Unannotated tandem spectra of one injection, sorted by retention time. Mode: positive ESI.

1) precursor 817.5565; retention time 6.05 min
184.0724 [230]; 645.4824 [149];
769.4805 [177]; 806.5659 [1000];
807.5804 [107]; 808.5817 [75];
809.5770 [47]

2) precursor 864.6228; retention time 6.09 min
184.0734 [121]; 806.5701 [1000];
864.6240 [157]

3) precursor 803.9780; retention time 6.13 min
184.0730 [729]; 185.0758 [73];
599.4980 [61]; 621.4828 [503];
745.4797 [514]; 758.5719 [115];
782.5637 [836]; 783.5736 [1000];
784.5734 [405]

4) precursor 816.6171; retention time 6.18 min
184.0734 [142]; 758.5669 [1000]

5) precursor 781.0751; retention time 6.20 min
86.0964 [36]; 146.9812 [162];
184.0742 [401]; 185.0805 [36];
465.2440 [54]; 524.3011 [30];
575.5017 [310]; 576.5106 [102];
597.4836 [866]; 598.4866 [308];
721.4821 [1000]; 722.4786 [391];
758.5693 [309]; 758.5890 [105];
759.5819 [209]; 760.5400 [45];
760.5790 [324]; 761.5532 [36];
761.5874 [69]; 762.5795 [30]

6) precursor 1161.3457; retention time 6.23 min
184.0758 [291]; 597.5073 [41];
721.4678 [93]; 722.4930 [89];
746.4839 [76]; 758.5674 [936];
759.5767 [511]; 760.5587 [82];
760.5795 [118]; 780.4871 [46];
780.5469 [845]; 781.5511 [712];
782.5270 [58]; 782.5632 [972];
783.5433 [58]; 783.5743 [449];
784.5764 [143]; 784.6052 [39];
804.5206 [39]; 804.5501 [279];
804.5911 [35]; 805.5605 [578];
806.5400 [59]; 806.5629 [122];
806.5939 [98]; 807.5646 [79];
1033.2260 [53]; 1161.3309 [1000]

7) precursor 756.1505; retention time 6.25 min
184.0730 [1000]; 185.0801 [81]

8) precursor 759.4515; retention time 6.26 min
86.0979 [32]; 125.0001 [83];
184.0727 [1000]; 185.0753 [390];
757.1476 [95]

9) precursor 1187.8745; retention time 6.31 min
184.0746 [160]; 502.3182 [37];
623.4993 [88]; 624.5154 [34];
747.5029 [123]; 758.5500 [39];
758.5760 [80]; 759.5820 [96];
760.5704 [32]; 781.5593 [37];
782.5370 [70]; 782.5720 [75];
783.5496 [33]; 783.5903 [33];
784.5873 [881]; 785.5579 [100];
785.5896 [425]; 787.5812 [37];
806.5637 [1000]; 807.5682 [525];
808.5833 [335]; 809.5903 [95];
830.5657 [68]; 831.5846 [70];
832.5591 [34]; 833.5748 [64];
1187.8618 [819]

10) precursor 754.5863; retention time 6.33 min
184.0732 [989]; 313.2718 [83];
329.2971 [37]; 571.4588 [39];
579.5286 [121]; 579.5540 [33];
580.5367 [394]; 581.5434 [363];
582.5449 [1000]; 599.5040 [996];
613.5236 [88]; 711.4230 [101]

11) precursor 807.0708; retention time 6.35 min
124.9984 [39]; 146.9814 [36];
184.0735 [1000]; 601.5176 [90];
623.4982 [386]; 624.5052 [59];
747.4908 [353]; 748.4898 [80];
784.5935 [67]; 785.6018 [38];
786.5827 [40]; 807.0607 [116]

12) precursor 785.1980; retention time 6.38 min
125.0000 [46]; 184.0729 [1000];
185.0761 [80]

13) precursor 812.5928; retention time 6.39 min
184.0726 [108]; 185.0764 [29];
186.0779 [25]; 187.0817 [7];
341.3065 [13]; 627.5327 [135];
629.4988 [7]; 753.4789 [33];
812.5984 [1000]

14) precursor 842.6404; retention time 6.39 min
184.0735 [135]; 784.5836 [1000];
842.6314 [208]

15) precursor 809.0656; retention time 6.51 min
125.0001 [36]; 184.0733 [1000]

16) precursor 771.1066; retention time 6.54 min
125.0003 [40]; 184.0731 [1000];
185.0767 [292]; 186.0781 [130];
734.5662 [75]; 735.5790 [61];
756.5582 [84]; 757.5547 [68]

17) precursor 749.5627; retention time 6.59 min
184.0735 [56]; 266.2852 [38];
279.2719 [30]; 280.2709 [33];
364.2620 [441]; 365.2648 [363];
385.2741 [869]; 386.2777 [1000];
508.2828 [70]; 509.2878 [91];
607.5115 [33]; 608.5100 [496];
731.5193 [60]; 734.5692 [51];
742.5555 [32]

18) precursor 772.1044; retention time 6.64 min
146.9824 [33]; 184.0732 [705];
185.0764 [48]; 504.3476 [39];
577.5185 [57]; 578.5220 [38];
599.5003 [125]; 600.5064 [73];
723.4941 [171]; 724.4951 [128];
760.5849 [1000]; 761.5842 [918]

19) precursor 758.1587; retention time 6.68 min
184.0734 [1000]

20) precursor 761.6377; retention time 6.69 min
86.0984 [39]; 125.0008 [94];
184.0735 [1000]; 185.0761 [426];
497.3452 [32]; 759.1584 [120]

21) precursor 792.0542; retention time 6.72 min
86.0942 [40]; 184.0716 [1000];
186.0735 [85]; 552.3458 [61];
600.4942 [132]; 605.5549 [111];
606.5588 [254]; 606.5807 [37];
608.5015 [106]; 651.5225 [66];
651.5441 [66]; 732.4872 [174];
733.4884 [70]; 733.5209 [52];
733.6096 [70]; 745.4400 [35];
760.5787 [53]; 785.5668 [54];
792.0526 [381]

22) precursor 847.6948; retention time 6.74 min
184.0731 [147]; 760.5831 [1000];
789.6099 [99]

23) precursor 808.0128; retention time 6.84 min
125.0002 [31]; 184.0737 [684];
185.0748 [78]; 603.5534 [32];
625.4897 [39]; 625.5191 [176];
652.5199 [72]; 749.5013 [121];
749.5334 [73]; 786.5969 [865];
787.6021 [1000]; 788.6095 [352]

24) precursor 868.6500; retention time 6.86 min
184.0726 [107]; 810.5999 [1000];
868.6481 [186]

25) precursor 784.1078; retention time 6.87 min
184.0733 [1000]; 185.0774 [87]

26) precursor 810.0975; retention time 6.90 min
184.0734 [1000]; 626.5198 [67];
750.5103 [87]; 786.6062 [46];
787.6091 [37]; 808.0077 [30];
808.5850 [46]

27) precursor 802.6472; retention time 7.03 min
184.0736 [600]; 185.0763 [81];
186.0782 [38]; 744.5881 [1000];
770.5955 [35]; 786.6029 [42];
792.5974 [31]

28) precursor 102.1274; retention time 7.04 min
58.0685 [91]; 60.0481 [440];
60.0848 [179]; 72.0840 [20];
74.0995 [69]; 84.0845 [19];
102.1296 [1000]

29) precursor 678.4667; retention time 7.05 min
493.2440 [30]; 537.5252 [37];
549.3121 [102]; 605.3760 [144];
661.4327 [1000]; 678.4633 [47]

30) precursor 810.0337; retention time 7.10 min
125.0016 [58]; 184.0726 [1000];
626.5052 [232]; 626.5363 [193];
750.5344 [465]; 784.5829 [173]

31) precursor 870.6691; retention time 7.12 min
184.0731 [123]; 812.6160 [1000]

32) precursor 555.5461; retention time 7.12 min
253.2764 [62]; 254.2756 [43];
264.2698 [102]; 264.2821 [54];
265.2738 [374]; 266.2760 [296];
267.2783 [125]; 283.2887 [74];
284.2860 [31]; 507.5229 [38];
519.5309 [128]; 535.5247 [69];
537.5342 [1000]; 555.5464 [158]

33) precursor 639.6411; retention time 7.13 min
88.1136 [302]; 252.2696 [39];
264.2696 [491]; 282.2752 [31];
282.2888 [41]; 283.2633 [455];
284.2651 [183]; 311.2962 [412];
312.2986 [342]; 516.5181 [180];
534.5316 [1000]; 540.5245 [64];
540.5389 [99]; 552.5392 [662];
622.3160 [107]

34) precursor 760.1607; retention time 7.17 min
124.9999 [37]; 184.0739 [1000]

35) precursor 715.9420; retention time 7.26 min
118.9193 [59]; 321.2065 [1000];
323.2338 [97]; 412.3039 [110];
413.7972 [577]; 506.3552 [586];
506.3750 [838]; 507.3529 [244];
715.9433 [651]

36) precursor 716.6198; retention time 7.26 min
83.0892 [21]; 100.1122 [217];
184.0725 [23]; 293.2770 [14];
321.2126 [109]; 322.2100 [20];
322.2208 [49]; 324.2242 [10];
327.2872 [30]; 339.2915 [187];
356.9673 [21]; 378.2587 [25];
378.2728 [40]; 378.2907 [25];
390.2696 [11]; 413.7832 [77];
414.2849 [91]; 506.3513 [109];
506.3811 [24]; 507.3640 [63];
575.5009 [71]; 575.5159 [30];
575.5401 [34]; 716.6171 [1000]

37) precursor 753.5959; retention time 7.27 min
203.1796 [55]; 269.2265 [41];
270.2296 [31]; 294.3162 [54];
295.3198 [47]; 307.2978 [50];
308.3040 [45]; 361.2736 [912];
362.2776 [1000]; 392.2923 [644];
393.2960 [586]; 484.2826 [66];
485.2850 [106]; 611.5401 [46];
612.5429 [652]; 735.5504 [93]

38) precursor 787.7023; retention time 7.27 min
184.0734 [1000]; 185.0763 [337];
186.0777 [115]; 769.6462 [63];
785.1374 [33]

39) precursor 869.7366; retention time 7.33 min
184.0737 [191]; 811.6041 [202];
811.6664 [1000]

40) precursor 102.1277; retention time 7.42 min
58.0679 [102]; 60.0477 [523];
60.0844 [161]; 72.0827 [19];
74.0979 [83]; 84.0846 [21];
102.1294 [1000]

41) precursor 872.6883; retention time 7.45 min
184.0737 [166]; 814.6299 [1000]

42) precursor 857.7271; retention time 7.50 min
184.0733 [205]; 758.5730 [31];
799.6658 [1000]

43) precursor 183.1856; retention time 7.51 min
82.0700 [44]; 83.0887 [66];
99.0557 [48]; 126.0898 [27];
141.0686 [86]; 141.1008 [372];
183.1866 [1000]

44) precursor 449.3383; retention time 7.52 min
59.0630 [264]; 162.9480 [138];
222.0166 [58]; 262.2551 [63];
392.3179 [57]; 410.3073 [205];
419.3115 [1000]; 419.8085 [188];
449.3344 [360]

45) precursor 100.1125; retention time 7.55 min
53.0422 [40]; 55.0578 [1000];
83.0880 [766]; 100.1151 [668]

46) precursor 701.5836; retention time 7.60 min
59.0619 [196]; 184.0655 [48];
184.0790 [213]; 303.2232 [32];
581.5245 [45]; 603.5496 [159];
684.4648 [97]; 701.5785 [1000]

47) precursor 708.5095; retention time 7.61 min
439.2008 [99]; 495.2631 [177];
551.3248 [267]; 607.3588 [35];
607.3901 [254]; 663.4523 [769];
667.2325 [204]; 708.5090 [1000]

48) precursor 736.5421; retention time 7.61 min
74.0982 [114]; 184.0744 [39];
351.2165 [10]; 369.3545 [86];
426.3222 [16]; 426.8148 [27];
439.3275 [11]; 547.4779 [25];
611.2317 [39]; 611.2763 [52];
701.3899 [42]; 736.5506 [1000]

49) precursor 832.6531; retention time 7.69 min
184.0734 [48]; 385.2783 [28];
386.2805 [35]; 387.2805 [14];
387.2887 [5]; 390.3735 [6];
446.3326 [9]; 447.3414 [30];
448.3531 [21]; 517.8632 [23];
612.5940 [8]; 612.6166 [26];
630.6060 [22]; 630.6247 [10];
649.4990 [9]; 649.5266 [28];
652.6185 [11]; 670.6280 [19];
691.5668 [7]; 691.5933 [18];
773.5159 [22]; 773.5541 [6];
774.6335 [162]; 788.6779 [6];
792.5722 [22]; 803.1176 [51];
832.6561 [1000]

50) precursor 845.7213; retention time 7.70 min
184.0736 [180]; 787.6691 [1000];
845.7224 [197]

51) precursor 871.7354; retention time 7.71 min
184.0736 [175]; 813.6859 [1000];
871.7365 [152]

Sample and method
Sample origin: Homo sapiens
Clinical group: scleroderma, low risk of PAH
Method: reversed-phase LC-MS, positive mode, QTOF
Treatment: rest
Material: plasma
Data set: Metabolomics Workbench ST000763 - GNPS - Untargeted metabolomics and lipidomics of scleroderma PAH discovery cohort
